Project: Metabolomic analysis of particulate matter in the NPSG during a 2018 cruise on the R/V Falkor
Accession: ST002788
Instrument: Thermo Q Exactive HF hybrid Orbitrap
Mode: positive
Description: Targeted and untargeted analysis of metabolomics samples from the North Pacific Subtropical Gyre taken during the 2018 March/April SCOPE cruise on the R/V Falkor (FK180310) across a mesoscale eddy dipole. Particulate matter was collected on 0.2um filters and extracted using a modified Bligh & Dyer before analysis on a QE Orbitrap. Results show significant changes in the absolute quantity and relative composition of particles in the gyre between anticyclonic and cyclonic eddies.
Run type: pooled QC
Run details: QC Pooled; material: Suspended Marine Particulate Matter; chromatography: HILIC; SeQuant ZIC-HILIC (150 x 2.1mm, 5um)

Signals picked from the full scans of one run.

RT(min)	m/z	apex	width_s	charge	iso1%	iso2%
7.15	140.082	3.6e5	4	-	-	-
7.15	102.067	3.4e5	4	-	-	-
7.15	154.098	3.2e5	6	-	-	-
7.15	150.103	3.0e5	5	-	-	-
7.15	113.071	2.8e5	4	-	-	-
7.48	185.092	3.2e5	17	-	-	-
7.49	170.118	3.5e5	21	-	-	-
7.52	174.039	6.9e5	15	1	6	-
7.52	175.108	4.6e5	19	1	9	-
7.52	153.054	2.6e5	18	-	-	-
7.54	152.057	1.3e7	14	1	5	1
7.54	155.054	4.2e6	15	-	-	-
7.54	190.108	3.4e5	444	-	-	-
7.54	177.036	2.5e5	14	-	-	-
7.54	209.085	2.4e5	17	-	-	-
7.57	162.113	4.1e6	15	1	8	-
7.58	166.065	9.0e5	74	-	-	-
7.66	139.050	2.9e5	35	-	-	-
7.69	148.097	1.6e6	17	1	7	-
7.69	171.113	9.8e5	533	-	-	-
7.69	367.094	4.2e5	109	-	-	-
7.69	146.118	2.6e5	17	-	-	-
7.71	121.032	6.9e6	14	1	4	-
7.71	104.071	1.5e6	376	1	5	-
7.71	236.149	7.2e5	17	1	9	-
7.75	123.028	3.3e5	12	-	-	-
7.77	165.058	1.3e6	14	-	-	-
7.77	122.081	1.1e6	16	1	5	-
7.77	147.048	7.6e5	14	-	-	-
7.77	180.102	6.8e5	15	1	11	-
7.77	173.092	3.9e5	15	-	-	-
7.77	122.007	2.9e5	115	-	-	-
7.82	160.097	2.3e6	16	1	7	-
7.97	126.137	4.0e5	17	-	-	-
8.01	160.133	3.0e5	17	-	-	-
8.05	111.092	1.5e6	4	-	-	-
8.05	97.077	7.2e5	4	-	-	-
8.05	109.076	7.1e5	4	-	-	-
8.05	122.072	6.9e5	4	-	-	-
8.05	112.087	5.4e5	5	-	-	-
8.05	126.103	5.1e5	6	-	-	-
8.05	150.103	4.6e5	5	-	-	-
8.05	151.098	4.2e5	4	-	-	-
8.05	136.087	4.0e5	4	-	-	-
8.05	140.082	4.0e5	4	-	-	-
8.05	84.056	3.2e5	4	-	-	-
8.05	87.092	3.1e5	4	-	-	-
8.05	128.082	2.6e5	4	-	-	-
8.05	113.071	2.5e5	4	-	-	-
8.15	61.040	7.4e5	153	-	-	-
8.17	155.082	4.7e6	14	1	7	-
8.17	186.954	4.8e5	35	-	-	-
8.17	184.956	4.1e5	36	-	-	-
8.23	227.981	1.2e6	35	1	12	15
8.23	225.983	1.1e6	33	-	-	-
8.29	70.066	2.4e5	16	-	-	-
8.32	116.071	2.3e6	14	1	5	-
8.34	123.115	2.2e6	14	1	6	-
8.35	122.109	5.3e5	14	-	-	-
8.40	143.082	8.0e5	16	1	6	-
8.52	123.041	1.7e7	119	1	4	15
8.52	164.067	8.4e6	127	-	-	-
8.52	141.051	3.0e6	116	1	3	15
8.52	124.041	2.2e6	117	-	-	-
8.52	144.102	1.4e6	15	1	7	-
8.52	166.065	1.2e6	84	1	6	-
8.52	181.031	1.1e6	41	-	-	-
8.52	139.018	9.2e5	129	-	-	-
8.52	166.046	6.8e5	131	-	-	-
8.52	142.052	4.0e5	105	-	-	-
8.52	183.029	2.9e5	38	-	-	-
8.53	82.014	9.4e5	107	-	-	-
8.55	100.025	7.1e5	90	1	13	18
8.55	97.992	6.8e5	125	-	-	-
8.55	94.546	2.5e5	24	-	-	-
8.61	165.068	9.3e5	112	-	-	-
8.64	135.048	5.3e5	4	-	-	-
8.70	193.090	5.1e5	11	1	10	-
8.75	166.086	3.1e5	17	-	-	-
8.79	132.102	1.4e7	14	1	6	-
8.79	250.988	1.3e7	539	1	2	-
8.79	268.015	9.3e5	537	-	-	-
8.79	223.977	2.9e5	539	-	-	-
8.86	160.097	5.3e5	19	1	8	-
9.02	162.113	1.9e6	21	-	-	-
9.02	136.047	2.9e5	15	-	-	-
9.04	135.048	4.1e7	14	1	6	5
9.08	179.074	1.0e6	19	-	-	-
9.15	129.066	1.9e6	14	-	-	-
9.16	146.118	1.4e6	18	1	8	-
9.21	148.106	1.8e6	26	1	11	-
9.21	246.097	2.4e5	23	-	-	-
9.27	165.133	3.7e5	25	-	-	-
9.36	111.092	1.7e6	4	-	-	-
9.36	87.092	1.1e6	4	-	-	-
9.36	236.149	1.1e6	14	1	10	-
9.36	132.102	1.0e6	4	-	-	-
9.36	126.103	8.8e5	6	-	-	-
9.36	101.071	8.2e5	6	-	-	-
9.36	97.077	6.4e5	4	-	-	-
9.36	130.098	5.7e5	6	-	-	-
9.36	109.076	3.9e5	4	-	-	-
9.36	98.072	3.9e5	4	-	-	-
9.36	73.077	3.6e5	5	-	-	-
9.36	140.082	3.5e5	4	-	-	-
9.36	84.056	3.4e5	4	-	-	-
9.36	126.066	3.1e5	4	-	-	-
9.36	127.087	2.9e5	4	-	-	-
9.36	122.072	2.7e5	4	-	-	-
9.36	103.087	2.7e5	4	-	-	-
9.36	151.098	2.7e5	6	-	-	-
9.36	113.071	2.6e5	4	-	-	-
9.36	144.113	2.6e5	4	-	-	-
9.44	212.095	2.7e6	241	-	-	-
9.58	74.097	6.9e6	9	1	5	-
9.64	95.044	4.1e5	133	-	-	-
9.64	207.984	2.6e5	55	-	-	-
9.69	116.119	3.0e5	12	-	-	-
9.73	111.092	1.1e6	4	-	-	-
9.73	87.092	5.3e5	4	-	-	-
9.73	132.102	4.8e5	4	-	-	-
9.73	126.103	4.2e5	8	-	-	-
9.73	97.077	3.8e5	4	-	-	-
9.73	112.087	2.8e5	5	-	-	-
9.73	109.076	2.5e5	4	-	-	-
9.76	446.054	1.6e6	31	-	-	-
9.76	336.053	1.3e6	41	-	-	-
9.76	179.041	1.0e6	38	-	-	-
9.76	499.057	8.7e5	29	-	-	-
9.76	553.059	8.2e5	29	-	-	-
9.76	501.054	6.9e5	28	1	6	47
9.76	497.060	6.9e5	29	-	-	-
9.76	176.128	5.5e5	12	1	9	-
9.76	287.044	4.4e5	32	-	-	-
9.76	555.056	4.4e5	25	-	-	-
9.76	550.063	3.7e5	29	-	-	-
9.76	395.048	3.3e5	39	-	-	-
9.76	556.055	2.9e5	29	1	42	-
9.76	495.063	2.5e5	28	-	-	-
9.78	660.064	2.7e5	30	-	-	-
9.81	713.067	9.7e6	34	1	12	81
9.81	711.070	7.9e6	34	1	13	-
9.81	717.061	4.3e6	38	1	8	41
9.81	709.073	4.1e6	34	1	11	-
9.81	338.050	2.7e6	40	-	-	-
9.81	340.047	2.1e6	40	-	-	-
9.81	444.057	1.4e6	31	-	-	-
9.81	177.044	1.1e6	39	-	-	-
9.81	707.076	9.9e5	34	1	10	-
9.81	448.051	9.5e5	31	-	-	-
9.81	552.060	9.2e5	28	-	-	-
9.81	342.044	9.0e5	40	-	-	-
9.81	554.058	7.5e5	27	-	-	-
9.81	285.047	7.2e5	32	-	-	-
9.81	716.062	7.2e5	31	-	-	-
9.81	391.053	6.6e5	34	-	-	-
9.81	551.062	5.8e5	28	-	-	-
9.81	442.060	5.1e5	31	-	-	-
9.81	283.050	4.2e5	36	-	-	-
9.81	450.048	4.0e5	31	-	-	-
9.81	181.038	3.4e5	32	-	-	-
9.81	389.056	3.2e5	38	-	-	-
9.81	605.063	2.9e5	22	-	-	-
9.81	658.067	2.7e5	30	-	-	-
9.81	445.055	2.6e5	25	-	-	-
9.83	393.050	6.4e5	33	-	-	-
9.83	721.056	6.1e5	34	-	-	-
9.83	607.060	3.6e5	23	1	39	47
9.83	339.048	2.6e5	29	-	-	-
9.86	195.010	3.2e5	63	-	-	-
9.87	104.107	9.8e6	6	1	5	-
9.87	198.004	5.6e5	63	-	-	-
9.87	186.160	3.1e5	10	-	-	-
9.89	166.957	3.3e5	56	-	-	-
9.89	164.960	3.2e5	55	-	-	-
9.92	170.994	8.0e5	58	-	-	-
9.92	101.108	2.4e5	11	-	-	-
9.93	196.007	2.2e6	64	-	-	-
9.98	152.983	1.7e6	67	-	-	-
9.98	154.980	1.4e6	67	-	-	-
9.98	172.991	6.3e5	57	-	-	-
9.98	156.978	3.5e5	64	-	-	-
10.01	194.010	2.9e6	64	-	-	-
10.01	198.011	5.9e5	64	-	-	-
10.03	252.144	3.8e6	13	1	10	1
10.03	156.984	6.3e5	70	-	-	-
10.07	287.932	3.7e5	59	-	-	-
10.11	111.092	8.2e5	4	-	-	-
10.11	97.077	2.9e5	4	-	-	-
10.11	126.103	2.6e5	4	-	-	-
10.11	109.076	2.5e5	4	-	-	-
10.12	159.017	7.8e5	65	-	-	-
10.12	289.930	6.0e5	61	1	24	59
10.12	161.014	3.3e5	64	-	-	-
10.12	115.958	2.9e5	61	-	-	-
10.15	182.033	4.1e6	85	1	9	46
10.15	179.074	3.7e6	12	-	-	-
10.18	141.007	2.3e6	31	1	4	45
10.18	142.007	3.3e5	22	-	-	-
10.20	176.092	9.5e5	16	1	9	-
